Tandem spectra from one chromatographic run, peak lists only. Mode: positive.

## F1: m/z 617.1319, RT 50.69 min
strong (>30%): 217.0492 259.0591 403.0672
medium (5-30%): 191.0691 233.0804 343.0414 385.0530 493.7546
weak (<5%): 155.9137 186.9372

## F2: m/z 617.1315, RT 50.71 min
strong (>30%): 217.0487 259.0596 403.0642
medium (5-30%): 191.0704 233.0805 343.0453 385.0542
weak (<5%): 179.1899 226.9327 292.0541

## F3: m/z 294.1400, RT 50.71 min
strong (>30%): 169.0756 223.1223
medium (5-30%): 196.1118 214.1226 241.1338
weak (<5%): 132.1276 183.1052 203.9552 256.8607 276.1949

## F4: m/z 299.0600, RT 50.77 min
strong (>30%): 253.0485 281.0434
medium (5-30%): 225.0548 263.1140 263.2182 282.2420
weak (<5%): 85.9590

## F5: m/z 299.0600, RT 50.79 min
strong (>30%): 253.0488 281.0433
medium (5-30%): 139.9496 225.0534 263.1157 263.2192 282.2390
weak (<5%): 56.9255 57.0708 97.9991

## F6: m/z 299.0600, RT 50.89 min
strong (>30%): 253.0485 281.0435
medium (5-30%): 225.0537
weak (<5%): 213.1410 281.1011

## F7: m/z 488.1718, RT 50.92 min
strong (>30%): 188.1063 339.0847
medium (5-30%): 150.0909 162.0911 217.0493 301.0719 473.3246
weak (<5%): 206.1155 238.2614 462.0593

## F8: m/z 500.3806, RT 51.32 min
strong (>30%): 59.0500 117.0910
medium (5-30%): 175.1325
weak (<5%): 57.0343 123.1234 252.9572

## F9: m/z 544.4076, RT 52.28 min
strong (>30%): 59.0500
medium (5-30%): 103.0756 117.0907 457.4468

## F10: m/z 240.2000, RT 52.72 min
strong (>30%): 222.1841
medium (5-30%): 95.0858 130.0920 166.9546 175.8371 194.1906

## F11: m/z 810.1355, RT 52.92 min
strong (>30%): 86.0604 162.0215 291.0306 327.0483
medium (5-30%): 287.0556 299.0521 305.0645 317.0118 335.0199 363.0706

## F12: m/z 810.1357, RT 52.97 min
strong (>30%): 86.0605 162.0215 291.0313 327.0476
medium (5-30%): 249.0215 287.0552 305.0652 317.0111 335.0206 787.6414

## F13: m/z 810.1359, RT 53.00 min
strong (>30%): 86.0605 162.0214 291.0312 327.0483
medium (5-30%): 249.0216 289.0164 305.0639 317.0116 335.0200 363.0698

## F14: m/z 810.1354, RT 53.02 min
strong (>30%): 86.0605 162.0215 291.0311 327.0483 335.0217
medium (5-30%): 249.0208 289.0156 305.0649 317.0109 363.0709

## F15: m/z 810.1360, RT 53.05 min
strong (>30%): 86.0605 162.0216 291.0308 327.0478
medium (5-30%): 249.0220 287.0544 305.0640 335.0207 345.0606 363.0695

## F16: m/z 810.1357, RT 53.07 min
strong (>30%): 86.0605 162.0215 291.0310 327.0489 335.0205
medium (5-30%): 249.0214 289.0167 305.0649 317.0101 363.0692

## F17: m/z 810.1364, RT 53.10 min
strong (>30%): 86.0603 162.0214 291.0312 327.0481 335.0201
medium (5-30%): 249.0212 289.0154 305.0651 317.0117 363.0685

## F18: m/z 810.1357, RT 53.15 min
strong (>30%): 86.0607 162.0214 291.0311 327.0498 335.0223
medium (5-30%): 120.9948 289.0149 305.0644 317.0115 363.0717

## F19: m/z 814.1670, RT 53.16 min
strong (>30%): 162.0213
medium (5-30%): 116.0165 120.9954 130.0492
weak (<5%): 74.0065 120.0115 148.0472 398.2914 505.9565 623.0821

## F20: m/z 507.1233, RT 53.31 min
strong (>30%): 69.0341 150.0367 220.0784 244.0600
medium (5-30%): 148.0213 151.0387 218.0632 230.0452 245.0674 320.0224

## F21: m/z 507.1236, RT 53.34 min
strong (>30%): 69.0342 150.0367 218.0630 220.0786 320.0203
medium (5-30%): 148.0209 151.0389 230.0451 244.0596 245.0670

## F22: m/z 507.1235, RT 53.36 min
strong (>30%): 69.0343 150.0369 220.0779
medium (5-30%): 164.0526 176.0535 218.0621 244.0592 245.0677 320.0216 493.4714

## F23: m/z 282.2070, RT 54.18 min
strong (>30%): 222.1841 236.1999 240.1950 264.1949 282.2038
medium (5-30%): 124.0396 177.1630 194.1898 205.1582 254.2113

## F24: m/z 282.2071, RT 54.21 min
strong (>30%): 222.1847 236.2001 240.1950 282.2039
medium (5-30%): 124.0393 205.1584 264.1959
weak (<5%): 119.0857 177.1635 223.1682

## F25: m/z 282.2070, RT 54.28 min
strong (>30%): 222.1844 236.2002 240.1950 264.1954 282.2039
medium (5-30%): 124.0393 194.1903 205.1574
weak (<5%): 96.0446 177.1632

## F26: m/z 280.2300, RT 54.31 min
strong (>30%): 262.2155 280.2260
medium (5-30%): 136.0757 234.2219
weak (<5%): 210.9212

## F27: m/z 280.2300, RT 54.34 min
strong (>30%): 262.2155
medium (5-30%): 136.0751 234.2211

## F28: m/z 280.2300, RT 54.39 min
strong (>30%): 262.2156 280.2260
medium (5-30%): 136.0756 234.2206
weak (<5%): 122.0964 210.9216

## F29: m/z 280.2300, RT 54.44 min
strong (>30%): 262.2157 280.2260
medium (5-30%): 136.0756 234.2207

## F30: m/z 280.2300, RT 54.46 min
strong (>30%): 262.2156 280.2260
medium (5-30%): 136.0757 234.2215
weak (<5%): 122.0963

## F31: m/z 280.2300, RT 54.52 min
strong (>30%): 262.2155 280.2262
medium (5-30%): 136.0754 234.2198
weak (<5%): 122.0963 182.9441

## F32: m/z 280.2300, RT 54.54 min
strong (>30%): 262.2155 280.2260
medium (5-30%): 234.2209
weak (<5%): 83.0860 101.9304 122.0961 136.0755 210.9214

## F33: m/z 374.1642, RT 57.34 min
strong (>30%): 257.0327 295.0839 307.1571 313.0943 325.1672 351.1451 369.1575
medium (5-30%): 268.0384 333.0656 351.0777

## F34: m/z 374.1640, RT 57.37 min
strong (>30%): 295.0841 307.1574 313.0948 325.1675 333.0647 351.0772 351.1469 369.1562
medium (5-30%): 257.0325 268.0387

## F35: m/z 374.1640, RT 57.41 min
strong (>30%): 307.1569 313.0950 325.1685 351.0756 351.1470 369.1566
medium (5-30%): 257.0334 268.0397 295.0844 333.0654

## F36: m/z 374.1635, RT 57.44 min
strong (>30%): 257.0336 295.0839 307.1565 313.0950 325.1682 351.0758 351.1450 369.1580
medium (5-30%): 268.0394 333.0645

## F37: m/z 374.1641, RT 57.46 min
strong (>30%): 307.1569 313.0948 325.1678 333.0644 351.0758 351.1475 369.1561
medium (5-30%): 257.0322 268.0387 295.0847

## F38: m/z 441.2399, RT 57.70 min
strong (>30%): 94.0291 298.1793
medium (5-30%): 270.1844 367.1987
weak (<5%): 57.8905 142.8232 298.1026

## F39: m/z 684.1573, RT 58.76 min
strong (>30%): 563.0793 623.1004
medium (5-30%): 202.8700 245.0437 291.0492 499.8863 517.0743 545.0682 577.0953
weak (<5%): 69.0123

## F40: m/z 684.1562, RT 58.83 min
strong (>30%): 563.0812 623.0997
medium (5-30%): 176.0034 401.7819 445.0308 473.1492 517.0773 545.0701 559.0797 577.0954

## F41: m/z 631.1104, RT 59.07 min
strong (>30%): 469.0520 487.0640 529.0738 547.0894
medium (5-30%): 459.0726 501.0793 511.0639 543.0958 553.0743 571.0903

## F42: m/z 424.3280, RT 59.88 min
strong (>30%): 57.0343
medium (5-30%): 52.9159 59.0500 99.0807 157.1218 163.0681 278.8503 311.1678 344.9078

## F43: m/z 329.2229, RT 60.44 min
strong (>30%): 165.0653 247.1434 329.2220
medium (5-30%): 98.9847 253.7140

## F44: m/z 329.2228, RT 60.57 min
strong (>30%): 165.0654 247.1434 329.2211
weak (<5%): 98.9849

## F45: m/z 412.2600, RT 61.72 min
strong (>30%): 394.2482
medium (5-30%): 214.0974 412.2577
weak (<5%): 187.0869

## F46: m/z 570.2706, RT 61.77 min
strong (>30%): 259.0592 535.2312
medium (5-30%): 151.0390 165.0905 217.0489 277.1794 405.1319 456.7988
weak (<5%): 132.0274 507.2307

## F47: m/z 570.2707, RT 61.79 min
strong (>30%): 259.0590 277.1783 535.2322
medium (5-30%): 151.0387 165.0903 191.0700 217.0490 405.1326 552.2558
weak (<5%): 147.0802

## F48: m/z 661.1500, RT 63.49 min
strong (>30%): 661.1484
medium (5-30%): 59.0499 343.0779 433.3089 520.3569 570.2102 579.5500

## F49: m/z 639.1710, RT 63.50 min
strong (>30%): 243.0639 259.0592 261.0748 301.0695
medium (5-30%): 225.0538 241.0485 255.0645 263.0910 283.0591 303.0858

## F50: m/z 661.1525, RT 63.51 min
strong (>30%): 661.1518
medium (5-30%): 59.0499 234.8712 343.0787 564.9413
weak (<5%): 97.0090 349.8067

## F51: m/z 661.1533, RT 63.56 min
strong (>30%): 661.1501
medium (5-30%): 59.0499 98.9146 183.8457 343.0776 645.2344
weak (<5%): 74.9891 198.0842

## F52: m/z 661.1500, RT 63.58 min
strong (>30%): 661.1508
medium (5-30%): 59.0499 81.9663 117.0904 149.8524 288.2314 309.9778 316.3122 336.2434 343.0770

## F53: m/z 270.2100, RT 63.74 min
strong (>30%): 198.1849
medium (5-30%): 81.0705 180.1744 196.2061 224.2003 242.2113
weak (<5%): 83.0859 95.0860 97.9989 107.0861

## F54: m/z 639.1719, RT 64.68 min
strong (>30%): 259.0593 261.0747
medium (5-30%): 241.0493 243.0648 301.0696 319.0803 519.1256
weak (<5%): 255.0656 303.0860 579.1456

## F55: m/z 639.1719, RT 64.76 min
strong (>30%): 259.0589 261.0749
medium (5-30%): 241.0493 243.0642 301.0699 519.1271 579.1421
weak (<5%): 233.0798 255.0640 319.0810

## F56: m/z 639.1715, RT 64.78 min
strong (>30%): 259.0591 261.0749
medium (5-30%): 233.0798 241.0498 243.0637 283.0595 301.0699 319.0806 519.1245
weak (<5%): 255.0670

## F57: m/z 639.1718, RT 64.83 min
strong (>30%): 259.0597 261.0746
medium (5-30%): 241.0490 243.0638 301.0698 519.1271 579.1440
weak (<5%): 233.0794 255.0642 561.1339

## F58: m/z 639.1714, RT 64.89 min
strong (>30%): 259.0591 261.0749
medium (5-30%): 233.0817 243.0650 301.0688 319.0797 519.1301 561.1362
weak (<5%): 479.0765 527.8294

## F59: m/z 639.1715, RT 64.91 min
strong (>30%): 259.0591 261.0748
medium (5-30%): 60.0122 133.9486 233.0833 241.0492 243.0653 519.1276

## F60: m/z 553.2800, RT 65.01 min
strong (>30%): 205.0424 262.1605 424.2410
medium (5-30%): 553.2813
weak (<5%): 55.0870 56.9224 392.3182 531.3088

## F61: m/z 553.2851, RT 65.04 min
strong (>30%): 205.0422 262.1610 424.2407
medium (5-30%): 553.2850
weak (<5%): 53.0518 69.0962 154.1174 205.0127 396.0601

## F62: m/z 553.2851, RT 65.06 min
strong (>30%): 205.0425 262.1615 424.2403
medium (5-30%): 553.2837
weak (<5%): 80.9071 161.9736 238.1811

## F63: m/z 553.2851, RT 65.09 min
strong (>30%): 205.0423 262.1612 424.2407
medium (5-30%): 553.2808
weak (<5%): 493.5095

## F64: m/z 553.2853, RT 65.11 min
strong (>30%): 205.0425 262.1615 424.2394 553.2814
weak (<5%): 65.0296 194.1908 282.0686 540.1152

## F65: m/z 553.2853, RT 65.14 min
strong (>30%): 205.0423 262.1611 424.2401 553.2825
weak (<5%): 67.9386 85.9289 100.8638 122.0002 305.0620 496.6911

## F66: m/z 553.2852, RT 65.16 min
strong (>30%): 205.0424 262.1613 424.2401
medium (5-30%): 489.2079 519.5912 553.2800
weak (<5%): 111.8907 353.9698 402.1538 493.5036

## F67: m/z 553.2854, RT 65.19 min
strong (>30%): 205.0424 262.1613 424.2412
medium (5-30%): 553.2811

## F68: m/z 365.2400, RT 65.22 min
strong (>30%): 347.2312 365.2422
medium (5-30%): 64.9071 134.9007 301.2267
weak (<5%): 116.9817

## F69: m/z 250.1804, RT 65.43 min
strong (>30%): 110.0239 226.9539 250.1789
medium (5-30%): 55.9742 80.0918 119.0567 134.0601 193.0101 203.9384 209.1239

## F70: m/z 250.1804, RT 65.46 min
strong (>30%): 110.0238 250.1794
medium (5-30%): 122.0766 188.0843 203.9392 226.9535
weak (<5%): 65.0897

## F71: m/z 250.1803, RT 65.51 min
strong (>30%): 110.0238 250.1794
medium (5-30%): 203.9379 226.9538 232.1700
weak (<5%): 109.9349

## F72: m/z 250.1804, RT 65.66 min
strong (>30%): 110.0236 226.9542 250.1791
medium (5-30%): 52.9448 115.8756 203.9377 208.9438 236.0718

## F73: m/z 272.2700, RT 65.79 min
strong (>30%): 57.0707 210.9207 248.9007 272.2668
medium (5-30%): 117.0910 192.9101

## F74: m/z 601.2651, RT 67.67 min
strong (>30%): 217.0485 419.1841 437.1958
medium (5-30%): 205.1224 233.0811 259.0595 301.0705 302.1408 421.0945 565.2386

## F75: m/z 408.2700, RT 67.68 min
strong (>30%): 408.2641
medium (5-30%): 161.0706 177.1689 376.2390
weak (<5%): 101.9901 104.0696 118.8901 269.9464

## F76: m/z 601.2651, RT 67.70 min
strong (>30%): 217.0490 419.1834 437.1921
medium (5-30%): 233.0793 259.0598 265.1788 301.0697 547.2299 565.2396 584.7009

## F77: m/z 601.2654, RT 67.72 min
strong (>30%): 217.0496 259.0594 419.1850 437.1946
medium (5-30%): 233.0792 301.0710 446.2339 525.9224 547.2283 565.2324

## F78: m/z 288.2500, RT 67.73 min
strong (>30%): 88.0761 106.0864 227.2005
weak (<5%): 249.2798

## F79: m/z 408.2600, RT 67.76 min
strong (>30%): 376.2382 408.2634
medium (5-30%): 161.0706 173.0881 191.9294

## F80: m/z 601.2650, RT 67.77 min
strong (>30%): 217.0486 301.0707 419.1827 437.1951
medium (5-30%): 151.0394 233.0798 259.0593 547.2278 565.2380 583.2502

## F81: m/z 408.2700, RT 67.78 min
strong (>30%): 161.0708 376.2383
medium (5-30%): 55.4713 69.3289 84.5821 84.7969 95.8298 116.3865 206.3302 220.5599

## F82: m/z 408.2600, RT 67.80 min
strong (>30%): 376.2382 408.2637
medium (5-30%): 161.0706
weak (<5%): 69.9786

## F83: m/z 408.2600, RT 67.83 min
strong (>30%): 376.2361 408.2634
medium (5-30%): 161.0709 247.7422 285.7453

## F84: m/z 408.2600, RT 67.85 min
strong (>30%): 376.2368 408.2639
medium (5-30%): 161.0707
weak (<5%): 58.7727 60.5001 84.1831 91.7267 104.7232 144.6066 211.7336

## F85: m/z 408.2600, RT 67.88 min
strong (>30%): 161.0704 376.2370 408.2640
weak (<5%): 60.0694 175.0850 218.1341 231.2181 280.0317 311.9228

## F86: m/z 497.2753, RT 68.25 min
strong (>30%): 177.0650 408.2634
medium (5-30%): 161.0705 162.0780 191.0815 321.6827 376.2368 380.2707 392.2269 424.2558

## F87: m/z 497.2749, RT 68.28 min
strong (>30%): 177.0654 408.2644
medium (5-30%): 116.8608 161.0705 162.0781 175.0862 326.7219 376.2380

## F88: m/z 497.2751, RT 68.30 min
strong (>30%): 177.0653 408.2639
medium (5-30%): 161.0704 162.0784 175.0868 176.0579 191.0812 353.6751 376.2368 493.5363

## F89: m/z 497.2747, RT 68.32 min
strong (>30%): 177.0652 408.2636
medium (5-30%): 161.0709 162.0782 176.0579 248.1985 376.2375 380.2704 493.5515
weak (<5%): 322.6708

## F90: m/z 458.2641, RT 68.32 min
strong (>30%): 392.2689
medium (5-30%): 162.0787 177.0651 350.1844 369.2168 392.2242 407.2569 413.2452 425.2638
weak (<5%): 423.2523

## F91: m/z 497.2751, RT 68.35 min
strong (>30%): 177.0652 408.2638
medium (5-30%): 161.0707 162.0784 376.2366 380.2666 408.2150
weak (<5%): 175.0858 191.0808 407.2554

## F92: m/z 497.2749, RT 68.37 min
strong (>30%): 177.0652 408.2643
medium (5-30%): 161.0702 162.0784 191.0809 376.2368 380.2707
weak (<5%): 175.0863 176.0582 424.2573

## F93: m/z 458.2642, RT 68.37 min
strong (>30%): 392.2698
medium (5-30%): 162.0785 177.0658 191.0818 350.1872 366.1790 369.2138 407.2562 425.2668
weak (<5%): 179.0809

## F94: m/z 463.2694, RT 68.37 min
strong (>30%): 162.0786 350.1861 392.2300 407.2556
medium (5-30%): 175.0865 217.1338 268.1083 323.1609 364.2008 376.2383

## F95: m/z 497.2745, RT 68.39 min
strong (>30%): 177.0651 408.2635
medium (5-30%): 161.0706 162.0784 175.0866 376.2381 380.2690
weak (<5%): 176.0572 191.0816 423.2499

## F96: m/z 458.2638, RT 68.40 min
strong (>30%): 392.2691
medium (5-30%): 162.0790 177.0654 178.0730 350.1841 369.2143 392.2241 407.2553 423.2490 425.2685

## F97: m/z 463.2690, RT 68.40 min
strong (>30%): 162.0779 350.1845 407.2557
medium (5-30%): 161.0704 175.0862 217.1331 268.1071 323.1605 364.2010 392.2306

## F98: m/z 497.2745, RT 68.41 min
strong (>30%): 177.0653 408.2632
medium (5-30%): 161.0708 162.0782 175.0865 176.0580 191.0820 376.2352 380.2698
weak (<5%): 392.2267

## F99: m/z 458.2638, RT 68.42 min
strong (>30%): 392.2693
medium (5-30%): 162.0776 177.0659 178.0734 350.1849 366.1800 407.2557 425.2659
weak (<5%): 352.1632 369.2148

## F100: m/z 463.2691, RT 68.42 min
strong (>30%): 162.0783 350.1852 392.2328 407.2554
medium (5-30%): 161.0706 175.0866 217.1329 323.1633 364.1983 408.2626

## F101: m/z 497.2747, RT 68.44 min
strong (>30%): 177.0654 408.2638
medium (5-30%): 161.0704 162.0788 175.0864 376.2374 380.2685
weak (<5%): 176.0569 191.0816 392.2290

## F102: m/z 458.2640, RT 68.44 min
strong (>30%): 392.2692
medium (5-30%): 162.0779 177.0658 178.0738 350.1864 366.1797 369.2146 407.2553 423.2501 425.2673

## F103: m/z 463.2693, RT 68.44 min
strong (>30%): 162.0783 350.1841 392.2305 407.2556
medium (5-30%): 161.0708 217.1328 308.1389 323.1620 364.2003 408.2617

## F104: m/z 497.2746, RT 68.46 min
strong (>30%): 177.0653 408.2632
medium (5-30%): 161.0707 162.0790 175.0862 376.2379 380.2697
weak (<5%): 348.2432 384.1898 407.2567

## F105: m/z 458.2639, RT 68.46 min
strong (>30%): 392.2695
medium (5-30%): 162.0785 177.0653 178.0734 179.0804 191.0807 350.1856 407.2552 425.2635
weak (<5%): 366.1805

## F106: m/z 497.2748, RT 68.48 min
strong (>30%): 177.0654 408.2642
medium (5-30%): 161.0708 162.0779 376.2386 380.2689 407.2567
weak (<5%): 175.0861 248.2003 384.1913

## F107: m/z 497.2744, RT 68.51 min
strong (>30%): 177.0652 408.2635
medium (5-30%): 161.0701 162.0787 175.0862 176.0577 376.2368 380.2697
weak (<5%): 191.0810 384.1886

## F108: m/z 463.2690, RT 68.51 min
strong (>30%): 162.0784 350.1850 392.2324 407.2553
medium (5-30%): 135.0553 175.0859 217.1329 323.1624 364.2006 408.2628

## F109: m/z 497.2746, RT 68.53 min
strong (>30%): 177.0652 408.2633
medium (5-30%): 161.0701 162.0785 175.0866 176.0575 191.0808 376.2361 380.2693
weak (<5%): 424.2609

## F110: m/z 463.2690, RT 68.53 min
strong (>30%): 162.0783 350.1852 392.2315 407.2557
medium (5-30%): 161.0708 175.0859 217.1337 364.2024 376.2357 408.2629

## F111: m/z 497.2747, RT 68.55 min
strong (>30%): 177.0653 408.2634
medium (5-30%): 161.0704 162.0781 175.0864 176.0580 191.0809 376.2373 380.2699 384.1917

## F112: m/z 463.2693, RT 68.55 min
strong (>30%): 162.0781 350.1844 392.2316 407.2553
medium (5-30%): 135.0550 161.0707 175.0860 217.1329 323.1622 408.2630

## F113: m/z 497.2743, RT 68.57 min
strong (>30%): 177.0652 408.2636
medium (5-30%): 161.0702 162.0786 175.0862 176.0577 191.0812 376.2378 380.2697 407.2543

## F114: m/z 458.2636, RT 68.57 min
strong (>30%): 392.2695
medium (5-30%): 162.0786 177.0654 178.0733 350.1851 366.1820 384.1891 407.2564 423.2504 425.2644

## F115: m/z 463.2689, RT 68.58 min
strong (>30%): 162.0783 350.1849 392.2316 407.2551
medium (5-30%): 161.0708 175.0865 217.1333 323.1621 364.2012 408.2629

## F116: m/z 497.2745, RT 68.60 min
strong (>30%): 177.0653 408.2632
medium (5-30%): 161.0703 162.0783 175.0861 176.0579 376.2377 380.2687 392.2313 407.2529

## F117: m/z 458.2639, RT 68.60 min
strong (>30%): 392.2688
medium (5-30%): 162.0780 177.0655 178.0733 350.1850 384.1893 407.2550 423.2520 424.2593 425.2677

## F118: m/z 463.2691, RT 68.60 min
strong (>30%): 162.0782 350.1849 392.2312 407.2559
medium (5-30%): 161.0708 175.0872 217.1329 308.1393 323.1615 408.2647

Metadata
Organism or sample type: Streptomyces coelicolor
Instrument: Diones UltiMate 3000
Preparation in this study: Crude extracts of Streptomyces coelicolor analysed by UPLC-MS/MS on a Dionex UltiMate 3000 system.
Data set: Streptomyces data August 2019
Tags: Streptomyces
